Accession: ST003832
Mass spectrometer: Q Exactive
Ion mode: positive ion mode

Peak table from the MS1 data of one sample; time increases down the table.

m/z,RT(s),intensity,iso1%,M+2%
187.041,192,7.6e4,-,-
465.153,192,7.1e4,-,-
237.023,192,6.9e4,-,-
403.044,192,6.0e4,-,-
473.139,192,6.0e4,-,-
274.057,192,4.6e4,-,-
167.082,194,2.8e5,-,-
255.034,194,2.8e5,-,-
187.071,194,2.7e5,-,-
288.119,194,1.8e5,-,-
512.159,194,1.8e5,-,-
275.087,194,1.3e5,-,-
254.037,194,8.3e4,-,-
273.060,194,7.8e4,-,-
384.119,194,7.1e4,-,-
226.092,194,6.9e4,-,-
372.130,194,6.7e4,-,-
151.060,194,6.5e4,-,-
781.555,194,5.6e4,-,-
842.660,194,5.6e4,-,-
228.123,194,4.9e4,-,-
149.071,195,7.7e4,-,-
164.092,195,6.0e4,-,-
447.130,195,6.0e4,-,-
145.030,195,5.0e4,-,-
457.098,197,1.7e5,-,-
271.044,197,1.1e5,-,-
394.150,197,1.1e5,-,-
207.074,197,1.1e5,-,-
375.049,197,9.0e4,-,-
142.050,197,7.6e4,-,-
414.069,197,5.7e4,-,-
395.146,198,3.1e5,-,-
358.079,198,1.4e5,-,-
318.087,198,1.3e5,-,-
146.118,198,1.2e5,-,-
486.089,198,9.8e4,-,-
509.190,198,9.1e4,-,-
312.077,198,6.8e4,-,-
214.071,198,5.1e4,-,-
408.130,198,5.0e4,-,-
202.071,200,2.7e5,-,-
95.060,200,1.1e5,-,-
152.071,201,2.7e5,-,-
169.061,201,1.6e5,-,-
278.087,201,6.6e4,-,-
509.128,201,5.7e4,-,-
811.667,201,4.9e4,-,-
289.055,201,4.7e4,-,-
100.039,203,2.1e5,-,-
245.077,203,1.2e5,-,-
230.066,203,9.7e4,-,-
287.056,203,8.4e4,-,-
201.056,203,8.3e4,-,-
462.053,203,7.0e4,-,-
90.091,203,6.4e4,-,-
377.262,203,5.0e4,-,-
340.104,204,1.4e5,-,-
177.057,204,5.7e4,-,-
719.540,204,5.3e4,-,-
399.113,206,5.6e4,-,-
289.072,207,4.2e5,12,-
168.066,207,3.4e5,-,-
174.076,207,2.1e5,-,-
288.076,207,1.1e5,-,-
748.576,207,6.2e4,-,-
227.183,207,5.6e4,-,-
207.018,207,5.5e4,-,-
300.201,207,5.2e4,-,-
240.142,207,5.1e4,-,-
150.055,209,1.2e5,-,-
500.141,209,6.3e4,-,-
353.936,209,5.8e4,-,-
125.090,209,5.8e4,-,-
262.092,210,7.8e4,-,-
543.184,210,5.1e4,-,-
218.102,212,8.1e4,-,-
231.097,212,7.7e4,-,-
523.206,212,6.6e4,-,-
155.045,212,6.1e4,-,-
150.076,214,1.9e5,-,-
176.092,214,1.2e5,-,-
132.102,214,6.6e4,-,-
130.060,214,6.2e4,-,-
289.102,214,5.1e4,-,-
229.199,214,4.3e4,-,-
180.078,215,2.7e5,-,-
232.081,215,1.1e5,-,-
180.075,215,1.0e5,-,-
271.092,215,7.8e4,-,-
209.102,215,4.8e4,-,-
284.294,215,4.7e4,-,-
350.088,217,8.0e4,-,-
142.086,217,5.5e4,-,-
463.049,218,1.1e5,-,-
412.161,218,5.1e4,-,-
811.667,218,5.1e4,-,-
343.113,220,1.2e5,-,-
531.053,220,7.4e4,-,-
508.075,220,6.9e4,-,-
